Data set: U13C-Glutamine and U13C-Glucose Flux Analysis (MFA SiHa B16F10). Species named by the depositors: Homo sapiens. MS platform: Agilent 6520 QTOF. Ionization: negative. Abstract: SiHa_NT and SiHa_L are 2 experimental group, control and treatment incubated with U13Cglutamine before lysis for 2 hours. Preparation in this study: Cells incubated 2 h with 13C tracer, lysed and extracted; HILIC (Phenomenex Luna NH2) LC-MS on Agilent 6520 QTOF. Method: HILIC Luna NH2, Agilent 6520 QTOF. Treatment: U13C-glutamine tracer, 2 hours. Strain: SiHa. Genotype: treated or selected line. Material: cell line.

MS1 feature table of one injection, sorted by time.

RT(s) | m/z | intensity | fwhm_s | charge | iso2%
911 | 653.116 | 1.7e3 | 20 | 1 | -
911 | 289.070 | 1.6e3 | 30 | - | -
911 | 613.159 | 1.4e3 | 14 | - | -
911 | 238.080 | 1.2e3 | 26 | - | -
911 | 487.028 | 1.2e3 | 21 | - | -
911 | 311.251 | 1.0e3 | 13 | - | -
912 | 410.051 | 3.1e3 | 22 | - | -
912 | 289.065 | 1.5e3 | 12 | - | -
912 | 210.920 | 1.4e3 | 11 | - | -
912 | 238.083 | 1.2e3 | 14 | - | -
912 | 99.057 | 1.1e3 | 20 | - | -
912 | 304.058 | 1.1e3 | 21 | - | -
912 | 349.052 | 9.9e2 | 27 | - | -
913 | 120.039 | 1.0e3 | 10 | - | -
914 | 274.089 | 2.8e3 | 31 | - | -
914 | 176.980 | 2.0e3 | 21 | - | -
914 | 285.098 | 1.7e3 | 40 | - | -
914 | 674.103 | 1.2e3 | 25 | - | -
914 | 122.972 | 1.1e3 | 14 | - | -
914 | 262.085 | 1.1e3 | 11 | - | -
915 | 474.030 | 1.4e3 | 21 | - | -
916 | 199.969 | 1.6e3 | 16 | - | -
916 | 208.072 | 1.0e3 | 19 | - | -
917 | 361.190 | 1.1e3 | 5 | - | -
918 | 682.113 | 1.7e3 | 15 | 1 | -
918 | 672.130 | 1.5e3 | 15 | - | -
918 | 663.143 | 1.3e3 | 9 | - | -
919 | 387.996 | 1.6e3 | 40 | - | -
919 | 338.894 | 1.2e3 | 10 | - | -
920 | 606.988 | 1.4e3 | 18 | - | -
920 | 529.048 | 1.2e3 | 31 | - | -
921 | 195.037 | 2.0e3 | 12 | - | -
921 | 431.023 | 1.3e3 | 11 | - | -
921 | 233.044 | 1.0e3 | 16 | - | -
921 | 381.987 | 1.0e3 | 29 | - | -
921 | 319.080 | 1.0e3 | 18 | - | -
922 | 210.918 | 1.9e3 | 6 | - | -
922 | 319.084 | 1.1e3 | 12 | - | -
923 | 195.040 | 1.7e3 | 23 | - | -
923 | 436.970 | 1.5e3 | 29 | 1 | 39
923 | 682.970 | 1.1e3 | 15 | 1 | 33
924 | 605.993 | 2.5e3 | 19 | - | -
924 | 391.004 | 1.7e3 | 19 | - | -
924 | 274.881 | 1.4e3 | 37 | - | -
925 | 208.075 | 1.2e3 | 21 | - | -
925 | 265.076 | 1.1e3 | 15 | - | -
925 | 229.086 | 9.6e2 | 8 | - | -
926 | 396.866 | 3.0e3 | 43 | 1 | -
926 | 345.032 | 1.6e3 | 11 | - | -
926 | 352.859 | 1.3e3 | 52 | - | -
926 | 264.146 | 1.0e3 | 13 | - | -
926 | 461.285 | 9.6e2 | 13 | - | -
927 | 405.158 | 1.1e3 | 33 | - | -
928 | 245.114 | 3.5e3 | 15 | - | -
928 | 208.934 | 2.8e3 | 17 | - | -
928 | 293.890 | 1.7e3 | 31 | - | -
928 | 330.059 | 1.4e3 | 13 | - | -
928 | 474.841 | 1.4e3 | 47 | - | -
928 | 254.962 | 1.4e3 | 12 | - | -
928 | 325.164 | 1.3e3 | 19 | - | -
928 | 193.058 | 1.3e3 | 8 | - | -
929 | 288.910 | 1.8e3 | 15 | - | -
929 | 335.901 | 1.6e3 | 52 | - | -
929 | 318.147 | 1.1e3 | 9 | - | -
929 | 325.168 | 1.0e3 | 14 | - | -
930 | 239.059 | 3.2e3 | 13 | - | -
930 | 186.972 | 1.5e3 | 14 | - | -
930 | 176.929 | 1.4e3 | 32 | - | -
930 | 214.913 | 1.2e3 | 24 | - | -
930 | 459.305 | 1.1e3 | 54 | - | -
931 | 310.902 | 3.4e3 | 62 | 1 | -
931 | 265.148 | 2.6e3 | 62 | - | -
931 | 157.123 | 1.3e3 | 50 | - | -
931 | 364.889 | 1.1e3 | 14 | - | -
932 | 286.911 | 3.3e3 | 16 | - | -
932 | 233.924 | 2.6e3 | 21 | - | -
932 | 233.064 | 2.3e3 | 10 | - | -
932 | 146.045 | 1.9e3 | 7 | - | -
932 | 294.891 | 1.4e3 | 54 | - | -
932 | 192.070 | 1.4e3 | 28 | - | -
932 | 253.023 | 1.2e3 | 44 | - | -
932 | 254.958 | 1.2e3 | 10 | - | -
932 | 254.903 | 1.2e3 | 23 | - | -
933 | 261.123 | 1.4e3 | 8 | - | -
933 | 338.898 | 1.3e3 | 44 | - | -
933 | 302.105 | 1.3e3 | 6 | - | -
933 | 254.907 | 1.3e3 | 12 | - | -
933 | 416.271 | 1.2e3 | 87 | - | -
934 | 176.984 | 2.1e3 | 30 | - | -
934 | 433.291 | 1.6e3 | 46 | - | -
934 | 243.076 | 1.0e3 | 12 | - | -
935 | 94.981 | 1.3e3 | 23 | - | -
935 | 156.028 | 1.3e3 | 5 | - | -
935 | 279.111 | 1.2e3 | 12 | - | -
935 | 152.931 | 9.7e2 | 24 | - | -
936 | 144.067 | 2.1e3 | 10 | - | -
936 | 122.969 | 1.3e3 | 27 | - | -
936 | 257.923 | 1.1e3 | 18 | - | -
936 | 219.065 | 1.1e3 | 8 | - | -
936 | 289.065 | 9.6e2 | 11 | - | -
937 | 261.074 | 1.7e3 | 9 | - | -
937 | 170.047 | 9.7e2 | 14 | - | -
938 | 193.067 | 2.2e3 | 12 | - | -
938 | 432.261 | 1.4e3 | 31 | - | -
938 | 475.301 | 1.0e3 | 55 | - | -
938 | 180.061 | 1.0e3 | 9 | - | -
938 | 137.937 | 9.9e2 | 26 | - | -
939 | 218.068 | 2.9e3 | 12 | - | -
939 | 156.032 | 2.3e3 | 9 | - | -
939 | 309.085 | 1.7e3 | 8 | - | -
939 | 337.898 | 1.7e3 | 49 | - | -
939 | 112.042 | 1.1e3 | 11 | - | -
939 | 217.099 | 1.0e3 | 6 | - | -
940 | 177.046 | 2.3e3 | 16 | - | -
940 | 275.104 | 2.0e3 | 35 | - | -
940 | 71.015 | 1.1e3 | 7 | - | -
941 | 257.928 | 1.3e3 | 14 | - | -
941 | 190.061 | 1.2e3 | 12 | - | -
941 | 212.913 | 1.0e3 | 23 | - | -
942 | 138.941 | 1.9e3 | 28 | - | -
942 | 147.033 | 1.5e3 | 12 | - | -
942 | 150.944 | 1.4e3 | 33 | - | -
942 | 517.113 | 1.2e3 | 8 | - | -
942 | 440.872 | 1.1e3 | 56 | - | -
942 | 318.149 | 9.7e2 | 7 | - | -
943 | 173.083 | 1.5e3 | 19 | - | -
943 | 432.271 | 1.3e3 | 21 | - | -
943 | 473.288 | 1.1e3 | 71 | - | -
943 | 270.936 | 1.1e3 | 16 | - | -
943 | 163.056 | 9.6e2 | 9 | - | -
944 | 254.908 | 1.2e3 | 9 | - | -
944 | 288.008 | 9.9e2 | 13 | - | -
945 | 96.975 | 2.1e3 | 16 | - | -
945 | 78.964 | 2.0e3 | 18 | - | -
945 | 128.041 | 1.4e3 | 5 | - | -
945 | 122.975 | 1.2e3 | 24 | - | -
945 | 275.111 | 1.1e3 | 8 | - | -
945 | 285.052 | 1.1e3 | 19 | - | -
945 | 234.930 | 1.1e3 | 5 | - | -
946 | 272.097 | 3.1e3 | 19 | 1 | -
946 | 311.099 | 2.3e3 | 34 | - | -
946 | 98.957 | 1.8e3 | 11 | - | -
946 | 176.937 | 1.7e3 | 25 | - | -
946 | 120.985 | 1.4e3 | 17 | - | -
946 | 614.147 | 1.4e3 | 20 | - | -
947 | 156.953 | 3.0e3 | 8 | - | -
947 | 310.907 | 1.8e3 | 10 | - | -
947 | 233.928 | 1.4e3 | 8 | - | -
947 | 350.045 | 1.2e3 | 11 | - | -
948 | 308.083 | 3.4e3 | 20 | - | -
948 | 254.962 | 1.4e3 | 9 | - | -
948 | 254.911 | 1.2e3 | 11 | - | -
948 | 233.058 | 1.2e3 | 12 | - | -
948 | 204.919 | 1.1e3 | 28 | - | -
949 | 433.298 | 1.5e3 | 27 | - | -
950 | 192.025 | 1.3e3 | 12 | - | -
951 | 156.957 | 2.7e3 | 5 | - | -
953 | 279.045 | 1.7e3 | 11 | - | -
955 | 74.030 | 3.0e3 | 20 | - | -
955 | 118.021 | 2.4e3 | 22 | - | -
955 | 98.960 | 1.5e3 | 9 | - | -
955 | 186.981 | 1.0e3 | 15 | - | -
956 | 239.003 | 2.7e3 | 13 | - | -
956 | 141.018 | 2.5e3 | 104 | - | -
956 | 192.910 | 2.4e3 | 19 | - | -
956 | 138.996 | 1.9e3 | 6 | - | -
956 | 667.018 | 1.2e3 | 23 | - | -
957 | 237.998 | 2.6e3 | 21 | - | -
957 | 270.888 | 2.2e3 | 15 | - | -
957 | 116.013 | 1.5e3 | 19 | - | -
957 | 283.270 | 1.2e3 | 32 | - | -
957 | 687.999 | 1.1e3 | 19 | - | -
958 | 647.040 | 1.4e3 | 12 | - | -
958 | 193.061 | 1.3e3 | 15 | - | -
959 | 271.103 | 1.7e3 | 28 | - | -
959 | 111.025 | 1.4e3 | 19 | - | -
959 | 495.053 | 1.2e3 | 18 | - | -
959 | 668.017 | 1.0e3 | 23 | 1 | -
959 | 536.074 | 1.0e3 | 19 | - | -
960 | 636.052 | 1.4e3 | 18 | 2 | -
960 | 607.382 | 1.2e3 | 16 | - | -
960 | 651.051 | 1.0e3 | 12 | - | -
961 | 156.952 | 2.6e3 | 15 | - | -
961 | 396.959 | 1.3e3 | 17 | - | -
961 | 352.867 | 1.2e3 | 18 | - | -
961 | 392.950 | 1.2e3 | 20 | - | -
961 | 212.919 | 1.0e3 | 21 | - | -
961 | 120.041 | 9.6e2 | 5 | - | -
962 | 784.151 | 2.3e3 | 20 | 1 | -
962 | 681.988 | 2.2e3 | 20 | 1 | -
962 | 710.051 | 1.5e3 | 24 | 1 | -
962 | 691.983 | 9.8e2 | 25 | - | -
963 | 316.976 | 2.4e3 | 21 | - | -
963 | 313.975 | 1.8e3 | 13 | - | -
963 | 132.036 | 1.1e3 | 21 | - | -
964 | 317.983 | 2.4e3 | 20 | - | -
964 | 384.986 | 1.5e3 | 16 | - | -
964 | 615.536 | 1.2e3 | 14 | - | -
964 | 607.377 | 1.2e3 | 18 | - | -
965 | 194.942 | 3.3e3 | 8 | - | -
965 | 238.999 | 3.1e3 | 9 | - | -
965 | 132.942 | 3.0e3 | 22 | - | -
965 | 261.041 | 2.2e3 | 19 | - | -
965 | 138.989 | 2.1e3 | 12 | - | -
965 | 535.037 | 1.3e3 | 22 | - | -
965 | 396.954 | 1.1e3 | 7 | - | -
966 | 463.038 | 2.3e3 | 19 | - | -
966 | 535.042 | 1.3e3 | 12 | - | -
966 | 171.070 | 1.3e3 | 8 | - | -
966 | 208.073 | 1.1e3 | 11 | - | -
966 | 640.964 | 1.1e3 | 11 | - | -
966 | 430.099 | 9.8e2 | 23 | - | -
967 | 522.044 | 3.1e3 | 20 | 1 | -
967 | 447.067 | 2.4e3 | 12 | 1 | -
967 | 214.920 | 1.3e3 | 12 | - | -
967 | 157.128 | 1.1e3 | 12 | - | -
967 | 684.043 | 1.0e3 | 24 | - | -
967 | 186.977 | 9.8e2 | 9 | - | -
968 | 624.988 | 2.1e3 | 21 | 1 | -
968 | 253.025 | 1.5e3 | 15 | - | -
968 | 257.929 | 1.2e3 | 14 | - | -
968 | 283.267 | 1.0e3 | 25 | - | -
969 | 453.023 | 1.7e3 | 13 | - | -
969 | 370.873 | 1.6e3 | 18 | - | -
969 | 243.026 | 1.3e3 | 9 | - | -
969 | 353.058 | 1.3e3 | 20 | - | -
969 | 231.029 | 1.3e3 | 20 | - | -
969 | 192.072 | 1.3e3 | 19 | - | -
969 | 212.914 | 1.1e3 | 11 | - | -
969 | 393.511 | 1.0e3 | 11 | - | -
970 | 427.081 | 2.4e3 | 18 | - | -
970 | 146.047 | 1.7e3 | 11 | - | -
970 | 305.051 | 1.6e3 | 24 | - | -
970 | 171.011 | 1.6e3 | 8 | - | -
970 | 447.274 | 1.0e3 | 13 | - | -
971 | 96.966 | 2.6e3 | 13 | - | -
971 | 270.884 | 2.3e3 | 15 | - | -
971 | 235.992 | 1.9e3 | 5 | - | -
971 | 176.986 | 1.9e3 | 13 | - | -
971 | 285.103 | 1.5e3 | 50 | - | -
971 | 255.233 | 1.3e3 | 195 | - | -
971 | 300.044 | 1.3e3 | 7 | - | -
972 | 664.117 | 2.4e3 | 22 | - | -
972 | 956.975 | 1.2e3 | 119 | - | -
972 | 282.523 | 1.1e3 | 21 | - | -
973 | 350.839 | 2.6e3 | 15 | - | -
973 | 294.893 | 1.9e3 | 14 | - | -
973 | 397.869 | 1.4e3 | 15 | - | -
974 | 404.045 | 3.4e3 | 12 | - | -
974 | 352.857 | 2.5e3 | 16 | - | -
974 | 350.844 | 2.4e3 | 17 | - | -
974 | 529.048 | 2.4e3 | 17 | - | -
974 | 330.888 | 2.3e3 | 13 | - | -
974 | 254.908 | 2.0e3 | 13 | - | -
974 | 146.042 | 1.4e3 | 13 | - | -
974 | 356.990 | 1.2e3 | 18 | - | -
974 | 416.269 | 1.1e3 | 12 | - | -
974 | 264.009 | 1.1e3 | 5 | - | -
974 | 192.958 | 1.1e3 | 14 | - | -
975 | 265.083 | 3.1e3 | 15 | - | -
975 | 334.864 | 3.0e3 | 16 | - | -
975 | 118.945 | 2.2e3 | 18 | - | -
975 | 287.954 | 1.8e3 | 15 | - | -
975 | 188.962 | 1.7e3 | 13 | - | -
975 | 382.102 | 1.5e3 | 20 | - | -
976 | 348.905 | 2.8e3 | 13 | 1 | -
976 | 266.941 | 2.6e3 | 11 | - | -
976 | 273.038 | 2.5e3 | 16 | - | -
976 | 312.900 | 1.4e3 | 11 | - | -
976 | 426.889 | 1.2e3 | 8 | - | -
977 | 289.037 | 3.0e3 | 14 | - | -
977 | 198.960 | 2.6e3 | 43 | - | -
977 | 336.997 | 1.9e3 | 13 | - | -
977 | 271.097 | 1.3e3 | 21 | - | -
977 | 444.905 | 1.2e3 | 8 | - | -
977 | 145.015 | 1.0e3 | 11 | - | -
978 | 290.872 | 2.9e3 | 18 | - | -
978 | 356.997 | 1.2e3 | 10 | - | -
978 | 518.851 | 1.1e3 | 31 | - | -
978 | 314.887 | 1.0e3 | 9 | - | -
978 | 227.204 | 9.9e2 | 20 | - | -
979 | 338.064 | 3.4e3 | 15 | - | -
979 | 254.959 | 1.3e3 | 12 | - | -
979 | 414.975 | 1.1e3 | 19 | - | -
981 | 275.098 | 2.2e3 | 18 | - | -
982 | 338.899 | 2.0e3 | 32 | - | -
982 | 340.934 | 1.6e3 | 7 | - | -
982 | 192.956 | 1.3e3 | 12 | - | -
983 | 88.989 | 1.3e3 | 15 | - | -
983 | 405.157 | 1.1e3 | 74 | - | -
983 | 145.018 | 1.1e3 | 5 | - | -
984 | 323.030 | 2.5e3 | 25 | - | -
984 | 397.863 | 1.7e3 | 9 | - | -
984 | 134.972 | 1.5e3 | 106 | - | -
984 | 386.034 | 1.4e3 | 21 | - | -
984 | 432.265 | 1.2e3 | 158 | - | -
984 | 473.290 | 1.2e3 | 90 | - | -
984 | 151.062 | 1.1e3 | 20 | - | -
984 | 211.914 | 1.1e3 | 15 | - | -
985 | 146.039 | 1.3e3 | 7 | - | -
985 | 475.302 | 1.3e3 | 67 | - | -
985 | 196.993 | 1.2e3 | 13 | - | -
986 | 200.987 | 2.5e3 | 16 | - | -
986 | 150.032 | 1.6e3 | 30 | - | -
986 | 192.070 | 1.3e3 | 44 | - | -
986 | 261.127 | 1.0e3 | 46 | - | -
987 | 447.274 | 1.4e3 | 88 | - | -
987 | 177.039 | 1.3e3 | 18 | - | -
987 | 312.890 | 1.3e3 | 7 | - | -
987 | 155.062 | 1.1e3 | 29 | - | -
987 | 456.834 | 1.0e3 | 29 | - | -
988 | 156.988 | 1.5e3 | 9 | - | -
988 | 461.290 | 1.4e3 | 64 | - | -
988 | 233.052 | 1.4e3 | 7 | - | -
988 | 145.015 | 1.2e3 | 19 | - | -
988 | 120.037 | 1.1e3 | 25 | - | -
988 | 283.262 | 1.0e3 | 7 | - | -
989 | 165.020 | 3.3e3 | 19 | - | -
989 | 247.050 | 1.1e3 | 9 | - | -
990 | 121.030 | 3.5e3 | 18 | - | -
991 | 254.960 | 1.5e3 | 25 | - | -
991 | 430.834 | 9.7e2 | 22 | - | -
992 | 176.982 | 1.9e3 | 28 | - | -
992 | 247.047 | 1.3e3 | 16 | - | -
993 | 364.890 | 1.4e3 | 33 | - | -
993 | 195.905 | 1.0e3 | 7 | - | -
994 | 249.021 | 2.0e3 | 15 | - | -
994 | 98.953 | 1.8e3 | 87 | - | -
994 | 285.047 | 1.3e3 | 31 | - | -
994 | 271.879 | 1.0e3 | 9 | - | -
995 | 176.931 | 1.8e3 | 45 | - | -
995 | 325.022 | 1.1e3 | 15 | - | -
996 | 236.024 | 2.9e3 | 22 | - | -
996 | 220.887 | 1.9e3 | 42 | - | -
996 | 239.871 | 1.2e3 | 17 | - | -
996 | 259.921 | 1.1e3 | 43 | - | -
996 | 601.322 | 1.0e3 | 26 | - | -
997 | 236.868 | 2.3e3 | 12 | - | -
997 | 214.913 | 2.3e3 | 25 | - | -
997 | 237.871 | 1.9e3 | 17 | - | -
997 | 186.974 | 1.6e3 | 41 | - | -
997 | 162.894 | 1.0e3 | 10 | - | -
998 | 240.871 | 2.3e3 | 18 | - | -
998 | 112.938 | 1.7e3 | 17 | - | -
998 | 271.100 | 1.5e3 | 24 | - | -
998 | 242.872 | 1.2e3 | 19 | - | -
998 | 348.851 | 1.1e3 | 7 | - | -
998 | 120.033 | 1.0e3 | 24 | - | -
998 | 354.857 | 9.7e2 | 10 | - | -
999 | 196.907 | 2.0e3 | 22 | - | -
999 | 604.069 | 1.9e3 | 20 | - | -
999 | 238.873 | 1.9e3 | 16 | - | -
999 | 311.901 | 1.7e3 | 57 | - | -
999 | 416.270 | 1.6e3 | 40 | - | -
999 | 227.202 | 1.2e3 | 38 | - | -
1000 | 270.931 | 2.3e3 | 29 | - | -
1000 | 208.071 | 1.2e3 | 26 | - | -
1000 | 122.969 | 9.7e2 | 33 | - | -
1002 | 253.021 | 1.7e3 | 40 | - | -
1003 | 634.129 | 2.4e3 | 20 | 1 | 23
1003 | 655.110 | 1.5e3 | 18 | 1 | -
1003 | 204.913 | 1.5e3 | 40 | - | -
1003 | 615.149 | 1.0e3 | 8 | - | -
1003 | 316.861 | 9.7e2 | 6 | - | -
1004 | 588.074 | 2.1e3 | 19 | 1 | -
1004 | 236.865 | 1.4e3 | 13 | - | -
1004 | 211.080 | 9.8e2 | 10 | - | -
1005 | 304.061 | 1.8e3 | 38 | - | -
1005 | 177.032 | 1.5e3 | 22 | - | -
1006 | 138.940 | 2.9e3 | 119 | - | -
1007 | 687.057 | 2.2e3 | 22 | 1 | -
1007 | 192.949 | 1.6e3 | 19 | - | -
1007 | 233.044 | 1.4e3 | 23 | - | -
1008 | 208.935 | 3.1e3 | 48 | - | -
1008 | 307.575 | 1.2e3 | 22 | - | -
1008 | 693.064 | 1.1e3 | 20 | - | -
1009 | 338.049 | 2.5e3 | 28 | - | -
1010 | 214.915 | 2.3e3 | 12 | - | -
1010 | 709.038 | 1.4e3 | 22 | - | -
1010 | 228.097 | 9.8e2 | 16 | - | -
1011 | 305.571 | 3.5e3 | 22 | - | -
1011 | 176.932 | 2.1e3 | 7 | - | -
1011 | 309.081 | 1.3e3 | 26 | - | -
1011 | 146.037 | 1.2e3 | 29 | - | -
1012 | 271.097 | 1.5e3 | 29 | - | -
1012 | 193.055 | 1.4e3 | 47 | - | -
1012 | 654.115 | 1.1e3 | 17 | - | -
1012 | 518.849 | 1.0e3 | 46 | - | -
1013 | 643.115 | 1.3e3 | 15 | - | -
1013 | 128.036 | 1.2e3 | 25 | - | -
1014 | 991.493 | 2.0e3 | 16 | - | -
1014 | 134.931 | 1.4e3 | 28 | - | -
1014 | 372.019 | 1.4e3 | 20 | - | -
1014 | 456.830 | 1.3e3 | 25 | - | -
1014 | 416.863 | 1.0e3 | 7 | - | -
1015 | 265.148 | 2.7e3 | 64 | - | -
1015 | 991.294 | 2.0e3 | 10 | - | -
1015 | 290.881 | 1.5e3 | 6 | - | -
1015 | 143.047 | 1.5e3 | 31 | - | -
1015 | 534.807 | 1.3e3 | 59 | - | -
